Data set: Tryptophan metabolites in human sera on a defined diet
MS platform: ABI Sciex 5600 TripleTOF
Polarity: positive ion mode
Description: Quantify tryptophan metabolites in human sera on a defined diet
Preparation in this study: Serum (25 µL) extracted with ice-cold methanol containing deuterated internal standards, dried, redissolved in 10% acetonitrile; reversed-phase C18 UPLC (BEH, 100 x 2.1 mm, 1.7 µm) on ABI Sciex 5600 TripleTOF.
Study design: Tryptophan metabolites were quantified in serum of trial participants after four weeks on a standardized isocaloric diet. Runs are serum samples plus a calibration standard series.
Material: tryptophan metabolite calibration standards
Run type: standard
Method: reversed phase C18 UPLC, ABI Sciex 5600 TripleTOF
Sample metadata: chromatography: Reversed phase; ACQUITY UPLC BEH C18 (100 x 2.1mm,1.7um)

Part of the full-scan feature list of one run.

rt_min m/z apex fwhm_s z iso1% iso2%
5.64 56.015 5.9e1 34 - - -
5.64 138.066 5.8e1 9 - - -
5.64 88.083 5.6e1 48 - - -
5.64 241.146 4.7e1 16 - - -
5.64 122.072 4.7e1 14 - - -
5.64 147.041 4.2e1 18 - - -
5.64 99.088 4.1e1 16 - - -
5.68 99.053 1.5e2 23 - - -
5.68 141.109 1.4e2 14 - - -
5.68 131.964 1.3e2 41 - - -
5.68 136.127 1.2e2 14 - - -
5.68 109.075 9.9e1 51 - - -
5.68 142.101 8.5e1 44 - - -
5.68 253.985 7.6e1 28 - - -
5.68 161.114 7.5e1 23 - - -
5.68 132.115 6.8e1 23 - - -
5.71 145.049 6.8e1 11 - - -
5.71 245.107 4.9e1 30 - - -
5.75 199.131 1.0e2 18 - - -
5.75 158.482 6.3e1 21 - - -
5.75 187.943 6.2e1 9 - - -
5.75 230.917 6.0e1 11 - - -
5.75 225.936 5.7e1 18 - - -
5.75 218.134 5.7e1 16 - - -
5.83 184.904 1.0e2 21 - - -
5.83 227.167 9.8e1 21 - - -
5.83 206.112 9.6e1 23 - - -
5.83 210.137 9.0e1 23 - - -
5.83 195.122 7.9e1 25 - - -
5.83 167.099 7.5e1 18 - - -
5.83 156.118 7.0e1 25 - - -
5.83 170.098 6.5e1 34 - - -
5.83 129.968 6.5e1 23 - - -
5.83 116.082 6.4e1 21 - - -
5.83 144.975 6.4e1 41 - - -
5.87 177.076 5.7e1 18 - - -
5.91 152.086 9.7e1 14 - - -
5.91 163.093 9.7e1 39 - - -
5.91 120.092 6.5e1 57 - - -
5.94 241.914 1.5e2 37 - - -
5.94 127.970 1.3e2 21 - - -
5.94 165.081 9.8e1 41 - - -
5.94 153.142 8.7e1 25 - - -
5.94 70.070 6.2e1 12 - - -
5.94 148.992 4.7e1 25 - - -
5.94 101.068 4.5e1 14 - - -
5.98 191.127 1.8e2 23 - - -
5.98 223.130 1.2e2 21 - - -
5.98 131.131 1.1e2 25 - - -
5.98 132.975 9.9e1 39 - - -
5.98 188.958 8.3e1 16 - - -
5.98 197.116 8.3e1 12 - - -
5.98 276.943 7.2e1 34 - - -
5.98 150.042 6.3e1 39 - - -
5.98 225.937 5.2e1 23 - - -
6.02 70.996 1.6e2 12 - - -
6.02 193.106 1.3e2 83 - - -
6.02 125.975 1.1e2 25 - - -
6.02 85.002 1.0e2 30 - - -
6.02 68.998 9.5e1 39 - - -
6.02 74.065 6.7e1 23 - - -
6.02 122.092 5.2e1 39 - - -
6.06 193.143 2.0e2 44 - - -
6.06 155.018 1.9e2 14 - - -
6.06 220.205 1.7e2 78 - - -
6.06 273.928 1.6e2 21 - - -
6.06 110.018 1.5e2 16 - - -
6.06 355.155 1.5e2 14 - - -
6.06 239.121 1.5e2 18 - - -
6.06 198.099 1.4e2 14 - - -
6.06 144.997 1.4e2 14 - - -
6.06 132.018 1.2e2 14 - - -
6.06 143.121 8.7e1 16 - - -
6.06 77.947 8.5e1 21 - - -
6.06 74.943 8.4e1 37 - - -
6.06 87.931 6.8e1 23 - - -
6.10 239.265 7.5e1 23 - - -
6.10 165.111 6.5e1 14 - - -
6.10 133.114 4.6e1 23 - - -
6.14 313.183 2.2e2 25 - - -
6.14 341.136 1.8e2 28 - - -
6.14 194.139 1.8e2 25 - - -
6.14 203.077 1.8e2 55 - - -
6.14 234.119 1.5e2 23 - - -
6.14 336.170 1.5e2 28 - - -
6.14 225.284 1.4e2 23 - - -
6.14 144.081 1.4e2 55 - - -
6.14 207.971 1.3e2 16 - - -
6.14 383.344 1.3e2 39 - - -
6.14 213.139 1.3e2 9 - - -
6.14 351.348 1.2e2 14 - - -
6.14 229.244 1.2e2 23 - - -
6.14 392.339 1.1e2 48 - - -
6.14 354.364 9.9e1 21 - - -
6.14 213.946 9.8e1 85 - - -
6.14 290.895 9.5e1 18 - - -
6.14 213.911 9.4e1 16 - - -
6.14 271.296 9.2e1 23 - - -
6.14 237.942 8.8e1 34 - - -
6.14 193.938 8.5e1 23 - - -
6.14 253.984 8.4e1 28 - - -
6.14 178.142 8.0e1 14 - - -
6.14 286.955 7.9e1 21 - - -
6.14 172.879 7.6e1 21 - - -
6.14 168.119 6.3e1 51 - - -
6.14 184.982 6.0e1 46 - - -
6.14 177.110 5.1e1 28 - - -
6.17 261.159 1.3e2 11 - - -
6.17 209.964 9.7e1 16 - - -
6.17 192.159 9.7e1 32 - - -
6.17 223.162 7.1e1 18 - - -
6.17 217.186 6.8e1 18 - - -
6.17 148.111 6.1e1 37 - - -
6.17 96.670 5.0e1 37 - - -
6.21 137.073 7.6e1 18 - - -
6.21 207.158 7.0e1 28 - - -
6.21 185.983 6.5e1 18 - - -
6.21 207.198 5.8e1 14 - - -
6.21 81.076 5.1e1 32 - - -
6.25 188.033 1.1e2 23 - - -
6.25 223.091 1.1e2 41 - - -
6.25 111.091 9.6e1 25 - - -
6.25 183.121 7.6e1 21 - - -
6.25 118.974 6.7e1 57 - - -
6.25 239.177 6.4e1 14 - - -
6.25 135.093 5.8e1 21 - - -
6.29 204.067 1.4e2 23 - - -
6.29 237.142 1.2e2 28 - - -
6.29 174.052 7.1e1 12 - - -
6.37 150.091 7.4e1 37 - - -
6.37 135.007 7.3e1 14 - - -
6.37 151.090 5.9e1 21 - - -
6.37 187.944 5.0e1 21 - - -
6.40 341.139 1.0e2 16 - - -
6.44 127.088 1.3e2 23 - - -
6.44 187.014 1.2e2 25 - - -
6.44 155.088 9.9e1 14 - - -
6.44 138.069 9.0e1 48 - - -
6.48 211.167 1.1e2 21 - - -
6.48 260.922 8.9e1 18 - - -
6.48 199.128 8.8e1 44 - - -
6.48 242.920 6.3e1 46 - - -
6.48 197.984 5.5e1 16 - - -
6.52 215.916 1.5e2 16 - - -
6.52 201.031 1.1e2 99 - - -
6.56 134.084 1.3e2 18 - - -
6.56 197.936 8.9e1 23 - - -
6.59 220.137 2.1e2 57 - - -
6.59 214.920 1.9e2 25 - - -
6.59 172.009 1.6e2 67 - - -
6.59 213.141 1.3e2 14 - - -
6.59 237.969 1.3e2 21 - - -
6.59 179.005 1.1e2 18 - - -
6.59 167.090 1.0e2 18 - - -
6.59 244.917 8.6e1 18 - - -
6.59 189.886 8.4e1 30 - - -
6.59 121.076 7.0e1 25 - - -
6.59 140.977 5.9e1 23 - - -
6.59 144.010 5.7e1 25 - - -
6.59 255.263 5.3e1 25 - - -
6.63 145.063 1.2e2 51 - - -
6.63 187.010 1.1e2 18 - - -
6.63 195.142 1.1e2 21 - - -
6.63 109.076 1.0e2 18 - - -
6.63 151.091 1.0e2 32 - - -
6.63 87.051 6.6e1 48 - - -
6.63 93.078 6.4e1 69 - - -
6.63 135.094 6.4e1 46 - - -
6.67 129.066 2.2e2 9 - - -
6.67 303.922 2.2e2 51 - - -
6.67 139.127 2.1e2 11 - - -
6.67 137.976 1.9e2 7 - - -
6.67 125.978 1.8e2 25 - - -
6.67 137.076 1.7e2 23 - - -
6.67 121.040 1.4e2 23 - - -
6.67 218.891 1.3e2 44 - - -
6.67 128.086 1.3e2 28 - - -
6.67 125.109 1.3e2 37 - - -
6.67 210.965 1.2e2 16 - - -
6.67 132.016 1.2e2 14 - - -
6.67 199.192 1.1e2 34 - - -
6.67 132.978 1.1e2 32 - - -
6.67 119.098 1.1e2 28 - - -
6.67 139.090 1.1e2 39 - - -
6.67 139.053 1.0e2 138 - - -
6.67 192.970 9.5e1 30 - - -
6.67 355.113 9.4e1 28 - - -
6.67 103.967 8.9e1 16 - - -
6.67 184.118 6.1e1 18 - - -
6.71 81.076 7.4e1 71 - - -
6.71 74.065 7.1e1 69 - - -
6.71 372.151 6.5e1 23 - - -
6.71 56.015 5.7e1 74 - - -
6.75 69.017 8.0e1 23 - - -
6.75 56.944 7.3e1 18 - - -
6.79 141.081 1.2e2 14 - - -
6.79 221.177 1.1e2 30 - - -
6.79 225.938 8.4e1 14 - - -
6.79 101.068 6.5e1 28 - - -
6.79 81.023 5.6e1 23 - - -
